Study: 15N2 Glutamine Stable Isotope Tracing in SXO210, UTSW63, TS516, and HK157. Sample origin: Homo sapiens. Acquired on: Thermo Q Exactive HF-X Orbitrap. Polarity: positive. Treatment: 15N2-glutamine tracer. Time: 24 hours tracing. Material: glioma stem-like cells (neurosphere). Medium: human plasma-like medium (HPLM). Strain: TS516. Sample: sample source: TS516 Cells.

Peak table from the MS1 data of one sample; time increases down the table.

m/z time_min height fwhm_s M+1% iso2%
262.110 3.23 2.8e4 33 - -
444.234 3.23 2.7e4 22 - -
780.587 3.23 2.7e4 22 - -
193.133 3.23 2.7e4 11 - -
172.975 3.23 2.7e4 36 - -
119.085 3.23 2.7e4 33 - -
708.543 3.23 2.6e4 7 - -
154.122 3.23 2.6e4 13 - -
122.081 3.25 4.4e5 109 - -
171.112 3.25 3.8e5 149 - -
310.200 3.25 4.7e4 95 - -
747.569 3.25 3.1e4 27 - -
772.619 3.25 3.0e4 26 - -
814.685 3.25 2.8e4 29 - -
194.102 3.25 2.5e4 14 - -
114.894 3.27 2.8e4 12 - -
178.986 3.31 3.8e4 26 - -
225.962 3.31 3.0e4 96 - -
728.518 3.33 2.5e4 8 - -
117.102 3.35 1.1e5 92 - -
151.096 3.35 3.7e4 20 - -
705.587 3.35 3.2e4 37 - -
740.518 3.35 2.5e4 62 - -
335.109 3.37 4.0e4 40 - -
89.115 3.37 3.0e4 77 - -
210.079 3.39 1.1e5 130 - -
135.101 3.39 4.0e4 22 - -
238.092 3.39 3.6e4 8 - -
172.115 3.41 4.7e4 16 - -
190.053 3.41 3.5e4 18 - -
216.941 3.41 2.7e4 28 - -
108.080 3.43 4.2e4 14 - -
485.288 3.43 3.1e4 7 - -
184.144 3.43 2.7e4 23 - -
145.097 3.45 4.0e4 32 - -
809.585 3.45 2.6e4 23 - -
230.988 3.45 2.6e4 54 - -
260.185 3.47 1.3e5 60 - -
297.153 3.47 7.4e4 27 - -
144.065 3.47 4.3e4 11 - -
178.985 3.47 2.7e4 12 - -
164.091 3.49 4.0e5 16 - -
252.108 3.49 5.1e4 27 - -
156.138 3.49 2.7e4 73 - -
166.086 3.49 2.6e4 15 - -
146.081 3.51 1.4e5 15 - -
85.076 3.51 1.0e5 63 - -
118.065 3.51 4.2e4 13 - -
117.065 3.51 2.8e4 9 - -
116.143 3.55 6.6e4 91 - -
126.077 3.55 3.7e4 21 - -
170.128 3.57 3.5e5 18 - -
361.364 3.57 2.5e4 44 - -
131.081 3.58 2.2e5 160 - -
217.106 3.58 5.1e4 5 - -
207.158 3.58 3.0e4 39 - -
213.941 3.62 3.8e4 55 - -
112.895 3.64 2.3e5 140 - -
169.037 3.64 5.4e4 63 - -
275.141 3.68 1.4e5 73 - -
214.035 3.68 4.4e4 57 - -
257.098 3.70 1.5e5 11 - -
217.106 3.70 7.5e4 12 - -
273.072 3.70 6.1e4 11 - -
289.946 3.70 4.1e4 40 - -
173.080 3.70 4.0e4 12 - -
202.143 3.70 3.6e4 12 - -
326.231 3.70 3.2e4 16 - -
224.125 3.70 3.0e4 11 - -
273.973 3.72 7.8e4 132 - -
167.078 3.72 4.6e4 67 - -
224.908 3.72 4.5e4 85 - -
184.133 3.72 3.4e4 13 - -
245.112 3.76 6.1e4 20 - -
200.237 3.80 3.9e4 27 - -
123.055 3.82 2.3e5 148 9 -
734.567 3.82 8.3e4 32 - -
705.584 3.82 2.6e4 18 - -
153.063 3.84 3.5e5 36 6 -
321.058 3.90 3.5e4 7 - -
628.380 3.90 3.0e4 9 - -
430.277 3.90 2.6e4 21 - -
137.045 3.92 7.2e4 22 - -
405.198 3.92 2.6e4 41 - -
118.120 3.94 6.4e4 11 - -
216.978 3.94 3.2e4 22 - -
172.115 3.96 3.4e4 14 - -
129.102 3.96 2.6e4 66 - -
124.039 3.98 3.2e4 50 - -
200.967 3.98 2.9e4 32 - -
152.070 4.00 3.0e4 16 - -
178.035 4.00 2.7e4 36 - -
159.112 4.01 2.6e4 23 - -
257.999 4.03 4.9e4 30 - -
181.993 4.03 4.0e4 13 - -
86.082 4.03 3.8e4 12 - -
562.342 4.03 2.6e4 11 - -
176.037 4.05 8.6e4 12 - -
114.892 4.05 6.4e4 33 - -
174.112 4.05 4.0e4 16 - -
313.174 4.05 3.2e4 13 - -
153.063 4.07 4.0e5 30 - -
118.125 4.07 2.4e5 6 13 14
118.147 4.07 2.2e5 11 - -
118.125 4.07 2.1e5 8 15 16
118.124 4.07 2.0e5 12 16 16
118.099 4.07 1.2e5 14 - -
231.250 4.07 1.0e5 25 - -
118.126 4.07 9.9e4 9 - -
118.130 4.07 9.5e4 7 - -
140.104 4.07 4.8e4 12 - -
208.934 4.07 4.7e4 20 - -
202.179 4.07 4.4e4 11 - -
118.068 4.07 4.2e4 6 - -
173.078 4.07 3.4e4 46 - -
789.616 4.07 3.2e4 26 - -
256.263 4.07 3.2e4 46 - -
235.237 4.07 3.1e4 7 - -
373.097 4.07 3.0e4 8 - -
304.308 4.07 2.9e4 20 - -
247.166 4.07 2.6e4 15 - -
100.112 4.09 3.1e5 16 5 -
164.091 4.09 7.9e4 13 - -
214.983 4.09 7.1e4 153 - -
156.078 4.09 3.2e4 7 - -
118.120 4.11 1.3e5 11 - -
112.061 4.11 6.6e4 11 - -
118.129 4.11 6.5e4 7 - -
89.079 4.11 3.8e4 7 - -
85.051 4.11 3.6e4 7 - -
87.044 4.11 3.1e4 8 - -
114.055 4.11 2.8e4 37 - -
148.096 4.13 3.0e5 8 - -
97.076 4.13 8.7e4 37 - -
314.179 4.13 3.9e4 4 - -
244.263 4.13 3.1e4 11 - -
421.172 4.13 2.6e4 22 - -
371.190 4.15 3.6e4 23 - -
814.555 4.15 2.9e4 22 - -
365.206 4.17 2.7e4 29 - -
239.174 4.19 1.2e5 14 - -
246.179 4.19 1.1e5 9 - -
197.967 4.19 6.6e4 43 - -
115.086 4.19 4.0e4 23 - -
114.893 4.19 3.8e4 36 - -
87.092 4.19 3.5e4 8 - -
258.278 4.19 2.9e4 27 - -
85.028 4.21 1.8e5 18 - -
187.096 4.21 6.7e4 20 - -
261.126 4.21 6.1e4 12 - -
161.128 4.21 3.1e4 13 - -
250.024 4.21 2.8e4 80 - -
246.242 4.23 7.1e4 12 - -
246.099 4.23 5.7e4 18 - -
304.210 4.23 3.1e4 14 - -
134.117 4.25 3.4e5 5 - -
252.006 4.25 3.2e4 11 - -
236.032 4.25 2.9e4 7 - -
783.569 4.25 2.8e4 12 - -
216.941 4.25 2.5e4 21 - -
107.085 4.31 2.6e4 34 - -
191.102 4.33 5.2e4 6 - -
311.133 4.33 3.0e4 10 - -
252.046 4.33 2.8e4 11 - -
202.216 4.33 2.7e4 18 - -
244.153 4.35 6.9e4 10 - -
252.048 4.35 4.4e4 47 - -
262.863 4.35 2.8e4 43 - -
223.080 4.35 2.7e4 19 - -
268.125 4.37 6.7e4 9 - -
136.064 4.37 6.0e4 8 - -
88.021 4.37 3.2e4 8 - -
237.115 4.37 2.8e4 28 - -
268.110 4.38 2.7e5 14 - -
268.186 4.38 1.9e5 13 - -
312.109 4.38 1.1e5 13 - -
268.078 4.38 8.1e4 12 - -
136.065 4.38 6.3e4 8 - -
268.025 4.38 6.1e4 5 - -
268.124 4.38 4.8e4 3 - -
146.081 4.38 4.0e4 23 - -
102.055 4.38 3.3e4 68 - -
212.152 4.38 2.5e4 23 - -
269.100 4.40 4.1e5 12 - -
372.076 4.40 1.1e5 13 - -
136.091 4.40 8.0e4 9 - -
377.144 4.40 6.3e4 10 - -
203.048 4.40 4.2e4 8 - -
606.551 4.40 3.0e4 19 - -
277.190 4.40 3.0e4 27 - -
136.053 4.40 2.7e4 9 - -
150.112 4.42 4.6e5 10 - -
137.058 4.42 9.5e4 12 - -
294.099 4.42 8.3e4 10 - -
119.035 4.42 6.4e4 9 - -
657.232 4.42 5.4e4 18 48 -
96.044 4.42 4.1e4 12 - -
260.906 4.42 3.1e4 9 - -
246.890 4.42 2.7e4 12 - -
128.081 4.42 2.7e4 9 - -
114.066 4.44 2.8e5 5 - -
224.847 4.44 9.5e4 15 - -
186.221 4.44 6.6e4 23 - -
90.074 4.44 5.2e4 41 - -
228.231 4.44 5.2e4 29 - -
182.190 4.44 3.3e4 40 - -
206.066 4.44 2.9e4 19 - -
290.999 4.46 7.8e4 12 - -
116.106 4.46 5.6e4 10 - -
96.921 4.48 1.8e5 132 - -
178.122 4.48 1.4e5 68 - -
132.101 4.48 9.3e4 16 - -
98.919 4.48 8.0e4 49 - -
82.052 4.48 6.5e4 14 - -
232.144 4.48 6.3e4 8 - -
138.054 4.48 2.9e4 16 - -
335.027 4.48 2.7e4 12 - -
232.148 4.50 3.2e5 9 20 -
232.219 4.50 2.2e5 12 12 -
232.174 4.50 8.7e4 9 - -
74.060 4.50 5.6e4 30 - -
153.090 4.50 5.1e4 15 - -
235.079 4.50 4.3e4 61 - -
465.143 4.50 3.1e4 15 - -
100.039 4.50 2.8e4 28 - -
226.083 4.52 3.4e5 6 - -
188.127 4.52 2.8e5 10 11 -
176.037 4.52 1.6e5 8 - -
173.080 4.52 1.6e5 10 - -
124.112 4.52 9.5e4 12 - -
84.044 4.52 8.3e4 21 - -
208.117 4.52 6.6e4 21 - -
306.973 4.52 5.4e4 15 - -
125.096 4.52 5.3e4 10 - -
144.101 4.52 5.2e4 17 - -
189.204 4.52 4.8e4 9 - -
213.159 4.52 4.0e4 44 - -
152.106 4.52 4.0e4 19 - -
98.060 4.52 3.6e4 7 - -
142.122 4.54 2.1e5 10 - -
104.107 4.54 1.6e5 15 - -
248.065 4.54 9.3e4 7 - -
258.108 4.54 8.1e4 10 - -
254.135 4.54 7.1e4 10 - -
275.109 4.54 5.4e4 9 - -
135.080 4.54 4.1e4 12 - -
114.054 4.54 3.8e4 12 - -
300.859 4.54 3.8e4 33 - -
304.898 4.54 3.3e4 14 - -
107.085 4.56 1.1e5 10 - -
87.055 4.56 6.1e4 13 - -
118.065 4.56 3.9e4 22 - -
115.072 4.56 3.6e4 10 - -
72.479 4.56 2.7e4 8 - -
232.148 4.58 2.0e5 7 - -
232.091 4.58 1.6e5 9 - -
185.164 4.58 1.3e5 20 - -
114.075 4.58 8.5e4 9 - -
344.120 4.58 8.2e4 10 - -
158.029 4.58 6.4e4 7 - -
114.076 4.58 5.8e4 8 - -
171.120 4.58 5.2e4 8 - -
114.021 4.58 5.1e4 8 - -
236.072 4.58 4.0e4 9 - -
81.045 4.60 1.0e5 186 - -
249.106 4.60 9.7e4 6 - -
154.020 4.60 7.6e4 9 - -
320.872 4.60 6.3e4 20 - -
246.180 4.60 3.6e4 6 - -
253.127 4.60 3.3e4 7 - -
77.579 4.60 2.6e4 10 - -
354.284 4.60 2.6e4 13 - -
188.200 4.62 3.6e5 23 - -
187.126 4.62 6.1e4 27 - -
300.861 4.62 5.1e4 12 - -
90.074 4.62 4.1e4 12 - -
172.116 4.62 3.7e4 35 - -
208.934 4.62 3.4e4 19 - -
244.932 4.62 3.0e4 10 - -
112.075 4.62 2.7e4 16 - -
115.063 4.64 2.7e5 8 - -
224.848 4.64 1.3e5 10 - -
172.118 4.64 1.2e5 9 - -
186.123 4.64 1.0e5 79 - -
254.047 4.64 7.4e4 10 - -
335.173 4.64 5.6e4 10 - -
140.985 4.64 5.2e4 31 - -
174.003 4.64 4.2e4 6 - -
114.043 4.66 4.6e5 9 - -
188.091 4.66 8.4e4 17 - -
275.025 4.66 8.0e4 15 - -
114.057 4.66 6.4e4 12 - -
251.054 4.66 6.3e4 27 - -
277.190 4.66 5.0e4 9 - -
138.066 4.66 4.8e4 15 - -
210.133 4.67 3.4e5 40 - -
212.175 4.67 1.3e5 47 - -
132.065 4.67 7.2e4 22 - -
103.086 4.67 3.8e4 14 - -
179.125 4.67 3.3e4 12 - -
160.096 4.67 2.6e4 14 - -
603.532 4.67 2.5e4 8 - -
121.039 4.69 3.3e5 8 - -
282.053 4.69 3.1e5 10 12 -
222.121 4.69 1.5e5 8 - -
366.150 4.69 5.6e4 6 - -
383.004 4.69 3.4e4 8 - -
455.184 4.69 3.2e4 8 - -
139.050 4.71 3.3e5 8 - -
298.026 4.71 1.6e5 10 - -
190.107 4.71 5.0e4 38 - -
385.152 4.71 3.9e4 44 - -
146.081 4.71 3.2e4 14 - -
93.044 4.71 3.1e4 6 - -
127.061 4.71 3.1e4 9 - -
171.112 4.73 4.5e5 50 - -
140.037 4.73 3.7e5 8 - -
280.168 4.73 1.8e5 7 - -
106.086 4.73 5.1e4 7 - -
263.109 4.73 4.5e4 8 - -
164.091 4.73 4.3e4 19 - -
166.072 4.73 4.2e4 8 - -
223.080 4.73 3.7e4 10 - -
367.030 4.73 3.4e4 8 - -
281.163 4.73 3.3e4 5 - -
340.011 4.73 3.2e4 5 - -
465.205 4.73 3.2e4 7 - -
211.136 4.73 3.0e4 7 - -
266.079 4.75 2.7e5 9 - -
242.112 4.75 1.4e5 7 - -
210.079 4.75 1.1e5 26 - -
276.179 4.75 5.7e4 15 - -
166.107 4.75 5.3e4 36 - -
166.086 4.75 4.3e4 29 - -
496.181 4.75 3.8e4 7 - -
98.060 4.75 3.0e4 14 - -
311.145 4.77 1.3e5 9 - -
360.051 4.77 3.1e4 8 - -
208.092 4.77 2.9e4 7 - -
137.048 4.79 1.1e5 16 - -
137.043 4.79 7.7e4 8 - -
137.037 4.79 4.1e4 14 - -
349.006 4.79 4.0e4 7 - -
153.138 4.79 3.6e4 25 - -
245.149 4.79 3.5e4 8 - -
189.204 4.79 2.6e4 11 - -
527.158 4.81 1.1e5 7 - -
297.056 4.81 1.1e5 9 - -
253.092 4.81 6.7e4 13 - -
316.100 4.81 5.7e4 9 - -
312.140 4.81 4.4e4 7 - -
543.132 4.81 4.3e4 6 - -
505.128 4.81 4.2e4 9 - -
137.053 4.81 2.8e4 7 - -
313.029 4.83 1.6e5 8 - -
329.003 4.83 5.6e4 11 - -
305.013 4.83 4.0e4 8 - -
292.045 4.83 3.4e4 7 - -
233.149 4.83 3.4e4 5 - -
289.039 4.83 3.1e4 9 - -
398.007 4.83 3.1e4 6 - -
95.060 4.85 2.2e5 90 - -
152.056 4.85 8.9e4 12 - -
336.069 4.85 3.8e4 15 - -
376.025 4.85 3.8e4 8 - -
118.068 4.85 3.1e4 54 - -
290.268 4.85 2.7e4 43 - -
157.169 4.87 2.2e5 201 - -
137.016 4.87 1.0e5 19 - -
102.066 4.87 5.3e4 11 - -
160.901 4.89 4.3e5 30 - -
137.076 4.89 8.4e4 13 - -
298.113 4.89 4.1e4 13 - -
96.044 4.89 3.9e4 46 - -
411.111 4.89 3.0e4 5 - -
320.095 4.89 2.7e4 19 - -
200.054 4.91 5.6e4 9 - -
234.939 4.91 4.1e4 13 - -
190.076 4.91 3.5e4 13 - -
132.101 4.93 3.8e5 9 - -
181.009 4.93 1.1e5 9 - -
138.042 4.93 9.3e4 16 - -
212.957 4.93 8.0e4 9 - -
130.162 4.93 5.2e4 11 - -
195.098 4.93 4.9e4 9 - -
130.050 4.93 3.0e4 20 - -
100.021 4.95 2.6e5 6 - -
196.983 4.95 1.7e5 8 - -
157.108 4.95 1.2e5 55 - -
205.964 4.95 7.1e4 7 - -
295.065 4.95 6.8e4 8 - -
130.187 4.95 4.1e4 9 - -
159.065 4.95 3.8e4 8 - -
72.044 4.95 2.7e4 39 - -
205.047 4.97 1.2e5 11 - -
189.990 4.97 1.1e5 6 - -
218.965 4.97 6.3e4 11 - -
202.991 4.97 4.6e4 7 - -
167.091 4.97 4.3e4 7 - -
224.908 4.97 4.2e4 40 - -
